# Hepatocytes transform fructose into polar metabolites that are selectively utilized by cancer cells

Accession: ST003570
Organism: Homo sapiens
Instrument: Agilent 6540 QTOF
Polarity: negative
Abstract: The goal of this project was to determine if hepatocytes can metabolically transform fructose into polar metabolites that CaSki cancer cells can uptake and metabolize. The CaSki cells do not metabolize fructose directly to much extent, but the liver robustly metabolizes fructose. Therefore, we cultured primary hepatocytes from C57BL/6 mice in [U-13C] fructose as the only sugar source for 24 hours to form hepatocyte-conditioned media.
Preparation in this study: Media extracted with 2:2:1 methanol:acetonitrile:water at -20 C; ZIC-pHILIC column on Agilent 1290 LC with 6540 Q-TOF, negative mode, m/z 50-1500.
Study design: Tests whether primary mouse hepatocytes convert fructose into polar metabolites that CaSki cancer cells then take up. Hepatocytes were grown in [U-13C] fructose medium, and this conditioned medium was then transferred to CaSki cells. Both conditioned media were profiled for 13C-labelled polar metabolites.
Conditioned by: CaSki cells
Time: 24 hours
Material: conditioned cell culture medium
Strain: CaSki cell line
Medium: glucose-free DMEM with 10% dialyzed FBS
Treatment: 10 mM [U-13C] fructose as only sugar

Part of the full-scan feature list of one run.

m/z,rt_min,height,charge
544.967,6.01,7.5e2,-
277.941,6.01,7.3e2,-
256.065,6.01,6.5e2,-
406.632,6.01,5.8e2,-
87.974,6.03,1.4e3,-
287.915,6.03,1.2e3,-
122.000,6.03,9.6e2,-
388.975,6.03,9.1e2,-
138.863,6.03,8.7e2,-
357.923,6.03,7.1e2,-
311.916,6.04,1.8e3,-
336.902,6.04,1.2e3,-
240.795,6.04,1.1e3,-
188.982,6.04,1.0e3,-
218.974,6.04,9.1e2,-
149.007,6.04,8.4e2,-
88.042,6.04,8.0e2,-
268.903,6.04,7.5e2,-
138.035,6.04,7.2e2,-
55.038,6.04,6.9e2,-
542.521,6.04,6.8e2,-
955.975,6.04,6.5e2,-
147.030,6.04,5.6e2,-
150.890,6.06,1.8e3,-
200.957,6.06,1.3e3,-
236.931,6.06,1.1e3,-
175.966,6.06,9.6e2,-
155.048,6.06,9.3e2,-
436.897,6.06,8.7e2,-
233.935,6.06,8.6e2,-
302.747,6.06,8.4e2,-
288.056,6.06,7.3e2,-
435.899,6.06,6.4e2,-
450.620,6.06,6.3e2,-
468.588,6.06,6.0e2,-
235.940,6.06,5.9e2,-
176.964,6.07,1.8e3,-
356.919,6.07,1.5e3,-
294.182,6.07,1.2e3,-
123.024,6.07,1.1e3,-
80.976,6.07,9.9e2,-
207.076,6.07,9.4e2,-
364.891,6.07,9.4e2,-
257.938,6.07,7.9e2,-
540.524,6.07,7.5e2,-
203.077,6.07,7.5e2,-
408.630,6.07,7.0e2,-
193.982,6.07,6.6e2,-
225.036,6.09,1.9e3,-
186.832,6.09,1.8e3,-
212.931,6.09,1.8e3,-
288.974,6.09,1.7e3,-
238.984,6.09,1.2e3,-
175.061,6.09,1.1e3,-
311.162,6.09,1.0e3,-
340.991,6.09,6.4e2,-
466.584,6.09,6.1e2,-
616.456,6.09,5.6e2,-
321.991,6.09,5.6e2,-
143.113,6.09,5.4e2,-
152.885,6.11,1.8e3,-
276.937,6.11,1.4e3,-
170.856,6.11,1.3e3,-
380.914,6.11,9.1e2,-
260.764,6.11,8.7e2,-
314.728,6.11,7.4e2,-
358.918,6.11,6.6e2,-
307.111,6.11,6.5e2,-
333.922,6.12,1.6e3,-
212.934,6.12,1.4e3,-
164.014,6.12,1.2e3,-
142.017,6.12,1.0e3,-
334.700,6.12,8.7e2,-
173.970,6.14,1.2e3,-
325.189,6.14,1.1e3,-
218.970,6.14,1.1e3,-
144.986,6.14,1.1e3,-
313.912,6.16,1.8e3,-
325.192,6.16,1.3e3,-
244.789,6.16,8.4e2,-
367.248,6.16,7.6e2,-
332.153,6.17,1.1e3,-
133.052,6.17,1.0e3,-
338.974,6.17,9.5e2,-
300.752,6.17,8.7e2,-
355.923,6.17,6.9e2,-
658.439,6.17,6.9e2,-
466.593,6.17,6.7e2,-
319.996,6.17,6.5e2,-
95.985,6.19,1.1e3,-
238.988,6.19,1.0e3,-
719.595,6.19,9.5e2,-
167.839,6.19,9.4e2,-
258.927,6.19,8.1e2,-
524.550,6.19,7.0e2,-
170.081,6.19,6.4e2,-
365.249,6.21,1.4e3,-
737.590,6.21,1.2e3,1
197.963,6.21,9.5e2,-
353.012,6.21,8.5e2,-
616.445,6.21,5.6e2,-
351.016,6.22,8.4e2,-
121.030,6.22,8.2e2,-
380.909,6.22,7.3e2,-
958.183,6.22,6.9e2,-
182.993,6.24,1.6e3,-
419.183,6.24,1.3e3,1
438.970,6.24,9.4e2,-
594.970,6.24,8.0e2,-
88.040,6.24,7.5e2,-
970.166,6.24,5.7e2,-
938.192,6.24,5.5e2,-
256.038,6.26,1.4e3,-
274.062,6.26,1.3e3,-
544.971,6.26,7.9e2,-
490.971,6.26,7.8e2,-
488.964,6.26,7.2e2,-
956.168,6.26,6.9e2,-
181.040,6.26,6.8e2,-
378.015,6.26,6.5e2,-
750.347,6.26,6.3e2,-
455.991,6.26,5.4e2,-
334.004,6.27,1.0e3,-
171.071,6.27,9.2e2,-
280.990,6.27,9.0e2,-
122.000,6.27,8.7e2,-
257.041,6.27,8.7e2,-
193.054,6.27,7.9e2,-
464.588,6.27,6.6e2,-
218.044,6.27,6.3e2,-
114.895,6.27,6.1e2,-
350.869,6.27,5.7e2,-
976.141,6.27,5.5e2,-
258.045,6.29,1.3e3,-
434.901,6.29,1.0e3,-
212.026,6.29,9.3e2,-
338.978,6.29,8.7e2,-
339.195,6.29,8.4e2,-
540.526,6.29,7.5e2,-
974.155,6.29,6.7e2,-
188.985,6.31,1.1e3,-
247.074,6.31,9.4e2,-
538.528,6.31,6.0e2,-
328.172,6.32,1.3e3,-
171.001,6.32,1.3e3,-
95.983,6.32,1.3e3,-
224.058,6.32,7.4e2,-
144.879,6.32,5.8e2,-
988.141,6.32,5.6e2,-
104.000,6.34,1.2e3,-
237.124,6.34,1.2e3,-
167.837,6.34,1.0e3,-
280.985,6.34,9.5e2,-
188.824,6.34,5.6e2,-
255.038,6.36,1.4e3,-
316.728,6.36,1.1e3,-
395.277,6.36,9.9e2,-
61.059,6.36,7.2e2,-
212.934,6.37,1.6e3,-
53.040,6.37,1.6e3,-
242.793,6.37,1.1e3,-
336.906,6.37,9.0e2,-
388.975,6.37,8.3e2,-
197.960,6.37,8.1e2,-
281.138,6.37,6.1e2,-
257.943,6.39,9.8e2,-
238.117,6.39,9.4e2,-
342.107,6.39,9.0e2,-
232.927,6.39,8.3e2,-
142.020,6.39,7.0e2,-
482.566,6.39,6.5e2,-
260.767,6.41,9.7e2,-
494.978,6.41,9.4e2,-
1019.318,6.41,9.0e2,-
207.071,6.41,8.4e2,-
198.058,6.41,8.1e2,-
200.958,6.41,7.8e2,-
390.886,6.41,6.7e2,-
158.998,6.42,1.0e3,-
147.033,6.42,7.7e2,-
466.584,6.42,6.8e2,-
140.981,6.44,1.8e3,-
205.077,6.44,1.7e3,-
276.107,6.44,1.6e3,-
123.020,6.44,1.4e3,-
325.188,6.44,1.3e3,-
587.143,6.44,1.2e3,-
199.076,6.44,1.1e3,-
243.025,6.44,1.1e3,-
87.974,6.44,1.1e3,-
235.055,6.44,8.4e2,-
314.734,6.44,6.5e2,-
345.140,6.44,6.4e2,-
156.046,6.44,5.6e2,-
239.000,6.46,1.6e3,-
342.101,6.46,1.3e3,-
231.004,6.46,1.1e3,-
137.035,6.46,9.7e2,-
135.946,6.46,9.4e2,-
80.974,6.46,8.9e2,-
